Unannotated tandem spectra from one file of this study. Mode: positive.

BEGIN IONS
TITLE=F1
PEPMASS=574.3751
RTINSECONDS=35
137.060 100
217.014 70
131.068 12
203.080 12
557.366 12
END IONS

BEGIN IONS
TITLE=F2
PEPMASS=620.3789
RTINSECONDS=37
491.286 100
130.098 49
87.052 19
435.228 11
44.050 8
435.208 8
534.311 8
535.255 8
103.864 3
273.797 3
END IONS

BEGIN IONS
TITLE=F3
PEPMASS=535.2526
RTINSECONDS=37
329.093 100
535.249 100
206.157 49
141.097 43
301.101 43
489.388 43
517.185 43
END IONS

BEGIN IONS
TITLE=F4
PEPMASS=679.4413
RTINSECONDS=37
623.384 100
567.327 66
511.252 36
679.439 17
455.193 14
511.303 10
559.539 3
565.544 3
565.561 3
399.151 3
END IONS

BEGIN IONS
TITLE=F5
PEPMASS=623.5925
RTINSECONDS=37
587.580 100
95.083 49
121.093 49
135.115 49
107.079 43
247.245 43
310.321 43
482.414 43
575.117 43
END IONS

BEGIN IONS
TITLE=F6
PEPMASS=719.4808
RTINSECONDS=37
399.159 100
387.299 87
590.366 87
END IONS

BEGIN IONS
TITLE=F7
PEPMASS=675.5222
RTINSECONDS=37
559.552 100
559.526 47
95.085 19
123.121 19
151.151 19
123.113 15
137.133 15
247.241 15
113.096 11
577.563 11
END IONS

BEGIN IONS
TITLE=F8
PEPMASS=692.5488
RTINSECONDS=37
559.549 100
577.553 36
95.085 24
595.565 22
247.243 18
109.101 16
123.115 11
151.147 10
177.168 8
81.073 5
END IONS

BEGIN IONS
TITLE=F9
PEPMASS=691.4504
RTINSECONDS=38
691.449 100
142.931 10
531.504 10
549.495 5
571.491 5
452.113 4
558.518 4
689.403 4
END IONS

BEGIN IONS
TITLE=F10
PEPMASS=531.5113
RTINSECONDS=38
81.068 100
95.082 100
109.105 100
149.131 100
247.237 100
67.051 67
95.079 67
121.103 67
135.115 67
285.281 67
END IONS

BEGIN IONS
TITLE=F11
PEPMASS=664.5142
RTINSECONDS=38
531.513 100
531.481 34
549.518 31
95.089 28
247.243 26
549.498 18
177.161 10
479.435 10
83.086 7
109.099 7
END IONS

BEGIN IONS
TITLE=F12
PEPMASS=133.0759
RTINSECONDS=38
133.075 100
118.050 21
79.053 12
106.060 12
117.041 7
131.058 7
42.033 5
77.036 5
90.033 2
END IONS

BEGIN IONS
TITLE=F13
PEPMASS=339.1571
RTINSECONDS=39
142.937 100
89.069 75
98.981 75
142.931 24
69.072 21
85.102 21
117.056 21
END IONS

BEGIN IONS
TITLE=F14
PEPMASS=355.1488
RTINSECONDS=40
142.937 100
355.150 80
57.067 40
107.068 40
267.002 40
71.087 20
85.099 20
166.071 20
265.055 20
137.061 17
END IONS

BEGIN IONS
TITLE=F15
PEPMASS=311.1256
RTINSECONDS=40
142.939 100
81.070 49
99.041 49
142.932 49
195.108 49
95.086 43
123.085 43
220.121 43
261.066 43
294.059 43
END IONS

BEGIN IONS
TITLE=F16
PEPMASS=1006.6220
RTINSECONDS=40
1006.616 100
653.229 29
709.285 21
765.330 10
363.157 7
653.215 6
821.401 4
419.219 3
635.200 3
765.399 3
END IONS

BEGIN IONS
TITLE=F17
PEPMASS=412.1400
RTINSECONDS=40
198.027 100
118.067 60
115.038 40
327.075 20
152.024 17
195.106 17
261.111 17
317.144 17
359.139 17
378.155 17
END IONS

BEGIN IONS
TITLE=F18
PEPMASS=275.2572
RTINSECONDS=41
57.069 100
136.126 43
END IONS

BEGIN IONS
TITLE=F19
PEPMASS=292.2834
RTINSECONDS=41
45.033 100
89.061 75
57.072 50
67.053 50
223.973 50
113.073 21
134.103 21
201.076 21
END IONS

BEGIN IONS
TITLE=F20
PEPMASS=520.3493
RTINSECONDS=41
419.239 100
363.163 75
475.294 75
133.090 50
419.222 24
122.079 21
259.209 21
302.131 21
340.162 21
351.110 21
END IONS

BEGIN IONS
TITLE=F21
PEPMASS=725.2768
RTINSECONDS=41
419.233 100
475.300 49
363.171 44
475.285 29
698.259 23
707.273 6
223.992 5
357.671 5
415.162 5
596.345 5
END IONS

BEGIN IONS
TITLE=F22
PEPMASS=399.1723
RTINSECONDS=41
85.102 100
142.932 100
142.941 100
59.060 67
129.052 67
71.085 33
259.107 33
83.049 29
113.069 29
308.127 29
END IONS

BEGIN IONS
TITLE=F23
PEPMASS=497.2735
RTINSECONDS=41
497.270 100
441.210 14
307.113 9
363.173 4
284.161 2
363.157 2
59.063 2
136.071 2
435.357 2
461.244 2
END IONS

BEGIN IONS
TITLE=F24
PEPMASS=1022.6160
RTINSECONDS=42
259.173 100
1022.625 45
875.479 16
931.524 12
987.583 12
707.258 8
763.313 8
781.362 8
819.380 8
931.498 8
END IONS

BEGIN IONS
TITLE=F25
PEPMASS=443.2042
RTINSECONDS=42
443.202 100
341.277 37
113.071 12
356.880 12
297.152 11
385.181 11
END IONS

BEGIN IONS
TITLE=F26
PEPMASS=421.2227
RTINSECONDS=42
341.273 100
59.058 6
END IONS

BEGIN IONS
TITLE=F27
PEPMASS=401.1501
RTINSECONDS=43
374.109 100
END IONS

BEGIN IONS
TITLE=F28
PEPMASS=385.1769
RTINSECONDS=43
87.044 100
END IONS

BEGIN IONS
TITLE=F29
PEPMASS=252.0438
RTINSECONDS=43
179.027 100
196.059 79
131.058 62
147.055 22
104.053 17
151.035 17
196.966 17
101.055 9
101.058 9
133.075 9
END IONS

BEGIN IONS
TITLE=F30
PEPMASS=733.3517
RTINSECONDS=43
733.351 100
579.542 21
385.148 10
579.491 10
153.123 9
350.302 9
492.357 9
700.019 9
END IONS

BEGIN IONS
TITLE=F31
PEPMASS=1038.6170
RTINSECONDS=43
259.174 100
929.501 10
667.262 7
891.419 7
929.433 3
219.104 3
982.552 3
END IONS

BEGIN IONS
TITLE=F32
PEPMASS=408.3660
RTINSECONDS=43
89.058 100
45.033 80
195.124 80
149.020 40
57.065 20
85.098 20
121.030 20
127.147 20
133.080 20
163.157 20
END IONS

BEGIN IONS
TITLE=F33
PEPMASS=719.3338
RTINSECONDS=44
719.326 100
371.165 17
357.147 5
385.188 5
578.482 3
717.037 3
345.237 2
361.095 2
END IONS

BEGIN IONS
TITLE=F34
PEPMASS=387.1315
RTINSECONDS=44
111.042 100
95.083 87
186.140 87
313.094 87
END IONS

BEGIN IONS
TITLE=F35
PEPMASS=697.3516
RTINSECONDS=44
371.154 100
371.170 76
357.134 32
385.174 24
349.257 7
497.393 7
564.485 7
670.915 7
END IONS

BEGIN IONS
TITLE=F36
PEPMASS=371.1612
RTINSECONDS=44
371.164 100
129.054 88
111.043 74
101.059 33
57.070 14
71.088 10
267.004 7
59.051 3
83.045 3
END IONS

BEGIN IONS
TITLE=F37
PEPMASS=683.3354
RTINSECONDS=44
339.170 100
367.165 49
303.286 43
400.164 43
571.314 43
634.582 43
END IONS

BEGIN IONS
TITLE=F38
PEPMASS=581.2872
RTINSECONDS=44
501.335 100
581.287 89
441.333 5
501.291 3
END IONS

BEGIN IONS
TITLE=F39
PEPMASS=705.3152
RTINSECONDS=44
357.148 100
371.152 67
357.111 33
361.296 29
688.511 29
END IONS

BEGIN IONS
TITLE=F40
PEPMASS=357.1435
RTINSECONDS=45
357.146 100
115.043 75
87.039 24
106.901 24
115.028 24
249.186 24
267.004 24
339.164 24
293.172 21
END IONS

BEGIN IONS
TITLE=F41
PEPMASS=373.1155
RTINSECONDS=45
123.054 100
267.000 49
59.059 43
102.092 43
143.089 43
190.158 43
234.174 43
333.014 43
END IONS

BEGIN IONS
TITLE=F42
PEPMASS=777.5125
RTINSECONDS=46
623.487 100
595.456 54
505.459 36
263.231 18
287.225 18
337.258 18
423.166 18
456.230 18
621.492 18
640.437 18
END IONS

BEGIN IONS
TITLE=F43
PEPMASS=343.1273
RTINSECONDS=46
101.022 100
71.084 33
220.119 33
222.119 33
223.853 33
91.052 29
168.087 29
197.086 29
325.221 29
END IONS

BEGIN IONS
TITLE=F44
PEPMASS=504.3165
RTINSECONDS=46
133.086 100
407.333 79
89.058 58
177.112 26
239.154 26
257.245 12
45.033 8
85.101 7
117.094 7
169.190 7
END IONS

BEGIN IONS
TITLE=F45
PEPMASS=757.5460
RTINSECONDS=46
603.532 100
458.268 4
END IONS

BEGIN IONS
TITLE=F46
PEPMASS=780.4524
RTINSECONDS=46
521.456 100
535.454 95
509.450 66
549.492 58
507.439 49
481.419 29
563.509 23
59.061 16
495.446 12
563.473 11
END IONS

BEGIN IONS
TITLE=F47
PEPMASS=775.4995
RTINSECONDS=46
621.483 100
621.455 25
337.278 25
603.528 13
201.166 9
603.518 9
261.225 6
267.210 6
285.219 6
287.241 6
END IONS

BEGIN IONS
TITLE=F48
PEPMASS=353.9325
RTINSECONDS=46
285.886 100
312.903 50
103.070 24
273.227 24
43.016 21
95.055 21
196.078 21
240.190 21
326.057 21
END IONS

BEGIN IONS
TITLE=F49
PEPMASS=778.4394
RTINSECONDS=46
507.436 100
778.437 86
641.446 49
481.429 32
493.416 32
519.444 32
533.454 32
619.462 32
641.478 32
521.454 26
END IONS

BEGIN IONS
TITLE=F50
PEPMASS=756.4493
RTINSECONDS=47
602.511 100
601.527 16
597.488 16
619.469 15
756.440 12
597.461 4
601.503 3
619.445 3
261.224 3
END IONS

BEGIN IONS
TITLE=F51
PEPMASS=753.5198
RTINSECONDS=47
599.503 100
261.227 4
736.490 4
597.486 4
END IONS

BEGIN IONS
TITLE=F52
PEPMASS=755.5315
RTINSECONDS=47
601.521 100
261.214 2
END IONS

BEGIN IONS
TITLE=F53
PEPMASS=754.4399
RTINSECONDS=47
600.509 100
617.453 24
595.467 20
599.485 17
754.435 13
509.444 12
600.471 8
495.443 8
617.418 5
467.408 4
END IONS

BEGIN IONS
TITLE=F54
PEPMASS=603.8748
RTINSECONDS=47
216.124 100
391.752 100
123.115 60
550.605 60
202.106 40
426.266 40
526.327 40
550.335 40
485.274 20
499.285 20
END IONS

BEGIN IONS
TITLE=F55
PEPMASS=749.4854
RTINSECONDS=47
595.464 100
261.220 8
317.246 5
243.208 4
732.452 3
315.236 3
317.241 3
454.229 3
END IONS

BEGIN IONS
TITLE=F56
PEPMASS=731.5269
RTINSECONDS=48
577.498 100
577.488 21
575.528 7
432.256 5
END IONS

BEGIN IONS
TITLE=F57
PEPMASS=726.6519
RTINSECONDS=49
481.423 100
467.408 77
509.451 73
495.441 30
285.237 10
439.375 7
453.398 5
480.407 2
END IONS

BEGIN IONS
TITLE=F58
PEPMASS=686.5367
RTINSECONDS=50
415.283 100
547.469 72
441.293 30
389.268 19
105.034 10
443.311 7
469.415 7
468.418 6
389.249 4
440.383 4
END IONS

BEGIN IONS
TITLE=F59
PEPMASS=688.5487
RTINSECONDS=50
549.491 100
415.285 63
443.313 45
417.300 40
389.267 29
105.033 9
467.410 4
439.376 4
416.292 2
END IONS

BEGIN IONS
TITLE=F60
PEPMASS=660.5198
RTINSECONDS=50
521.453 100
415.280 93
389.265 60
387.250 18
105.031 14
417.295 9
443.320 8
361.236 5
237.221 2
END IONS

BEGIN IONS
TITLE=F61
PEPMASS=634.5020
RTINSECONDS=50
389.265 100
495.437 42
337.269 8
105.033 7
599.506 6
335.257 5
339.286 5
211.202 3
417.295 3
617.505 2
END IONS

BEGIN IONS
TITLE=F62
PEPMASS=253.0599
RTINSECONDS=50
213.026 100
131.060 35
98.982 15
41.036 11
147.049 11
195.022 11
79.053 7
171.088 7
91.056 4
143.070 4
END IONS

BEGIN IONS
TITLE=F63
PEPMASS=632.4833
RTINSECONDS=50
389.268 100
493.425 91
387.250 77
361.236 30
415.283 20
105.033 17
335.255 16
337.266 15
597.477 8
95.083 8
END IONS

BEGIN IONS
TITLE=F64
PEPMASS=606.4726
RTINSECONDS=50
361.235 100
467.409 77
389.264 54
311.259 15
105.034 13
335.257 12
571.474 8
183.174 5
211.202 4
109.101 3
END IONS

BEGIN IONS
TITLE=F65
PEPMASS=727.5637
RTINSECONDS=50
573.486 100
261.220 7
710.482 4
432.250 3
454.369 3
590.551 3
603.558 3
END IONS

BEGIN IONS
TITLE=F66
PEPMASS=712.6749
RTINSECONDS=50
467.409 100
495.439 36
469.413 6
439.381 4
468.411 3
494.434 3
273.242 3
441.301 3
466.397 3
573.477 2
END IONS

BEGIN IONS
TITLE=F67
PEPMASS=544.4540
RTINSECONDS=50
299.217 100
327.249 46
467.405 25
183.173 11
211.202 7
95.083 6
109.101 4
57.069 3
71.084 3
81.068 3
END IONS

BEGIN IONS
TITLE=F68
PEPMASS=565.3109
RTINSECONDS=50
565.317 100
485.362 68
327.339 6
310.312 6
467.352 6
282.280 5
311.259 5
493.420 4
119.086 4
281.288 4
END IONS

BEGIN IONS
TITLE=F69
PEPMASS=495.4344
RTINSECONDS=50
495.435 100
71.085 41
95.085 38
211.202 33
81.069 31
57.069 29
109.102 24
85.101 22
67.054 20
83.086 14
END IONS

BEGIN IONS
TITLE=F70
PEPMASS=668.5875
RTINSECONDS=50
133.088 100
371.223 93
141.163 91
89.058 62
511.378 62
177.118 35
221.137 26
273.244 22
85.100 21
651.543 14
END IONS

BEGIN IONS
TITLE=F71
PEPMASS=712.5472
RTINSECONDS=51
467.406 100
495.435 31
439.372 2
END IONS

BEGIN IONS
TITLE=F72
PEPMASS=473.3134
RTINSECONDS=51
59.059 100
42.033 6
END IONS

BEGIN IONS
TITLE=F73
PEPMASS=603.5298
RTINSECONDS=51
603.536 100
109.103 7
265.243 7
81.067 4
97.107 4
247.231 4
88.055 3
149.132 3
209.066 3
559.639 3
END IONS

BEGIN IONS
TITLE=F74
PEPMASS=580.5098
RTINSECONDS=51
89.060 100
283.176 93
133.086 65
337.270 46
423.327 45
177.116 41
141.164 41
580.506 39
285.243 29
545.450 28
END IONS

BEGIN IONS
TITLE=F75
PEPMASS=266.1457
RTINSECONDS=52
84.043 100
41.038 75
81.068 43
127.049 39
56.012 27
130.022 21
69.990 20
79.052 14
57.069 14
87.017 14
END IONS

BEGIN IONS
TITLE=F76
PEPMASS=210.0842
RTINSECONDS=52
84.045 100
59.048 58
41.039 24
56.012 19
127.052 19
167.997 19
69.993 14
195.108 14
81.074 10
99.020 10
END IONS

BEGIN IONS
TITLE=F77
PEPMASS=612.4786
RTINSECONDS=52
313.274 100
339.290 95
577.516 82
612.484 6
357.072 6
341.301 5
314.273 3
521.458 3
312.259 3
311.249 3
END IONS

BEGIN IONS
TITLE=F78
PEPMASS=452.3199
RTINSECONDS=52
145.121 100
163.130 97
89.058 84
119.086 74
155.068 69
317.195 37
217.108 33
255.156 22
111.043 17
261.131 16
END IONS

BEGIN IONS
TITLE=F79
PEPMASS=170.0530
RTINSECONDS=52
93.057 100
92.048 25
65.039 6
41.038 6
87.018 4
69.993 4
152.061 4
56.012 4
66.045 3
84.044 3
END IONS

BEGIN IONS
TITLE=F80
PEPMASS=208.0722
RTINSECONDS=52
82.028 100
192.000 60
69.993 40
45.030 20
54.031 20
111.092 20
125.107 20
79.057 17
163.975 17
END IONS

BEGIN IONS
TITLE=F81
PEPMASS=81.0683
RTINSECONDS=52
40.018 100
54.033 15
END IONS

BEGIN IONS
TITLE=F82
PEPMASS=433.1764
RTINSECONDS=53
119.086 100
END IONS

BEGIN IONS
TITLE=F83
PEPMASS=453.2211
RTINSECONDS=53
421.195 100
89.057 7
440.400 5
289.170 5
340.328 5
85.100 5
119.086 2
END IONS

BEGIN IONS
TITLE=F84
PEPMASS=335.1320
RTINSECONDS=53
294.094 100
335.135 55
236.113 31
203.064 14
173.108 13
69.071 11
81.070 7
171.095 7
95.086 5
97.102 5
END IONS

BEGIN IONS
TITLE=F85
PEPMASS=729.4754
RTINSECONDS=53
575.508 100
575.457 5
432.265 3
573.699 3
END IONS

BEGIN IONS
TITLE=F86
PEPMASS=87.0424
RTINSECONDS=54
43.017 100
87.040 2
END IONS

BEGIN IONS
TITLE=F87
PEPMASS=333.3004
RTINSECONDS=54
165.043 100
98.984 58
164.043 29
69.070 14
71.086 14
208.029 12
57.070 9
95.087 9
282.065 9
69.066 6
END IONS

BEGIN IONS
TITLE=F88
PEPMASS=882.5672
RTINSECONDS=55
882.566 100
184.166 1
END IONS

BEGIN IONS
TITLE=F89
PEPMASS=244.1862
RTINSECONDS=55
83.083 100
69.069 97
55.053 81
79.052 71
81.067 68
95.085 63
97.099 56
93.067 56
107.084 34
67.053 33
END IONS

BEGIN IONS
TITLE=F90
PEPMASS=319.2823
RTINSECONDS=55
165.045 100
164.039 76
71.085 28
57.070 9
81.070 9
85.100 7
95.086 7
43.055 5
69.067 5
83.084 5
END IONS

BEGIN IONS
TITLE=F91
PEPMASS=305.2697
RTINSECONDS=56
165.048 100
164.040 63
57.067 9
71.084 8
81.068 8
85.099 7
163.028 5
43.054 5
45.032 4
END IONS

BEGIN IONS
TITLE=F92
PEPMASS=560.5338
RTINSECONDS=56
208.207 100
206.187 68
220.207 19
226.211 18
196.206 11
542.521 11
530.522 4
234.220 3
END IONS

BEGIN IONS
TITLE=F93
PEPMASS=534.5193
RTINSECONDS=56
206.192 100
516.479 26
234.223 10
60.044 8
189.166 8
177.164 6
328.324 5
93.070 3
207.170 2
END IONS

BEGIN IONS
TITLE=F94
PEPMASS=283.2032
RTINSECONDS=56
69.069 100
55.054 97
81.068 52
57.033 36
57.068 34
79.052 31
67.052 30
93.071 26
83.083 24
121.101 21
END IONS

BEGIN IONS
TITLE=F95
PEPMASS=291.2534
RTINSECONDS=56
165.051 100
89.061 82
45.032 68
164.039 64
57.069 51
85.100 23
71.084 22
43.052 10
264.167 8
83.084 5
END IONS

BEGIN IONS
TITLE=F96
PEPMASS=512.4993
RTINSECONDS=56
494.492 100
228.235 38
208.203 21
210.221 19
209.206 17
284.290 14
246.240 10
476.480 9
226.213 6
196.204 3
END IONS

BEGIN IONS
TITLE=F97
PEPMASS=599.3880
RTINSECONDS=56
599.390 100
102.090 6
298.203 6
216.124 5
184.168 5
385.266 2
302.196 1
499.298 1
416.225 1
467.348 1
END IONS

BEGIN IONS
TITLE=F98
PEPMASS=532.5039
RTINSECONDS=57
206.189 100
220.205 9
514.500 4
514.484 2
END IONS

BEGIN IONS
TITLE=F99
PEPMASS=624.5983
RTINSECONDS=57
327.201 100
133.084 96
89.058 80
71.086 46
141.163 45
177.112 44
467.350 42
85.101 26
353.270 20
221.141 17
END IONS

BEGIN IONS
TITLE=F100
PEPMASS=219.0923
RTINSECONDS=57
165.047 100
219.096 29
178.054 20
177.049 19
55.055 14
163.028 8
133.075 8
132.067 6
145.075 4
107.071 4
END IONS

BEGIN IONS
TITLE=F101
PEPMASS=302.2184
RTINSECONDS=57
102.089 100
123.118 20
81.068 18
71.086 7
202.106 7
57.068 4
84.077 4
85.065 4
106.086 4
121.098 4
END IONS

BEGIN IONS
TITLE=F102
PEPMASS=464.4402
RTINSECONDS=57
208.209 100
196.204 17
180.173 9
226.211 9
343.010 9
341.018 7
73.043 4
168.173 4
196.198 4
207.196 4
END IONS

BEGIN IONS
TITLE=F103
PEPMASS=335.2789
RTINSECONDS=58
89.058 100
294.095 76
236.118 51
102.092 50
45.033 47
57.070 32
85.100 30
123.115 29
71.085 28
202.108 26
END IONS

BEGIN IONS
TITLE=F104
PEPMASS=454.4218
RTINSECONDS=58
89.059 100
71.086 95
85.100 87
133.086 84
57.070 52
239.147 27
83.084 26
99.116 22
177.110 22
45.036 14
END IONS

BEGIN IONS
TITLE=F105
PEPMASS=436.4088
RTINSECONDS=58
208.204 100
226.215 13
196.199 8
END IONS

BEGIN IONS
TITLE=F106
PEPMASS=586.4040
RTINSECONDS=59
89.058 100
133.083 71
185.189 66
71.085 64
229.210 55
85.098 40
177.111 31
117.089 29
73.064 26
569.418 24
END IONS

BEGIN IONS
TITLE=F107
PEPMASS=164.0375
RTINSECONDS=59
106.063 100
131.060 51
164.040 41
104.047 22
77.037 11
79.052 9
136.022 6
132.072 5
105.056 4
45.033 3
END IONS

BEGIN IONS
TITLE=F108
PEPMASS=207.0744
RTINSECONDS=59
166.036 100
165.029 8
164.041 5
106.064 5
131.060 4
END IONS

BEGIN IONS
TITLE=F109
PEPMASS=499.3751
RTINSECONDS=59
499.371 100
119.086 27
116.106 26
102.093 12
135.081 7
184.171 6
302.194 5
198.183 2
107.082 1
123.118 1
END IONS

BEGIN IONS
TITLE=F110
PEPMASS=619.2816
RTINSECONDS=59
205.080 100
164.040 3
END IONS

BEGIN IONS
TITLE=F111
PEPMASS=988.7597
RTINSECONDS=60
304.263 100
587.537 68
988.757 7
END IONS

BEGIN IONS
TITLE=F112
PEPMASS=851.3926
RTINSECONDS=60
437.192 100
END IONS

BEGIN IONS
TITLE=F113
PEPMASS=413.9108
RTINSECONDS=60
151.080 100
83.085 49
99.040 49
133.056 49
148.001 49
239.137 49
76.015 43
126.020 43
214.119 43
372.184 43
END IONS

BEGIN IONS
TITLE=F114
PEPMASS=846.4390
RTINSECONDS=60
415.213 100
119.086 15
432.240 4
281.138 3
END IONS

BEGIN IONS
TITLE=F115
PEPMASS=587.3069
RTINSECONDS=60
173.109 100
END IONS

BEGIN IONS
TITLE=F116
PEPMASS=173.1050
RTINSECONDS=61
132.067 100
131.060 87
173.108 74
41.040 53
145.077 46
106.064 32
133.075 25
79.055 10
103.032 10
76.020 7
END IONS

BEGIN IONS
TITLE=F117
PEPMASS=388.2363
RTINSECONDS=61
126.019 100
129.051 74
111.040 30
71.086 9
57.068 8
81.070 8
101.059 8
67.053 6
123.118 6
88.079 5
END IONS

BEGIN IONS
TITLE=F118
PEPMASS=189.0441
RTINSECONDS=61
189.047 100
145.074 55
174.024 17
148.018 3
156.065 2
91.056 2
121.006 2
131.068 2
116.050 1
118.063 1
END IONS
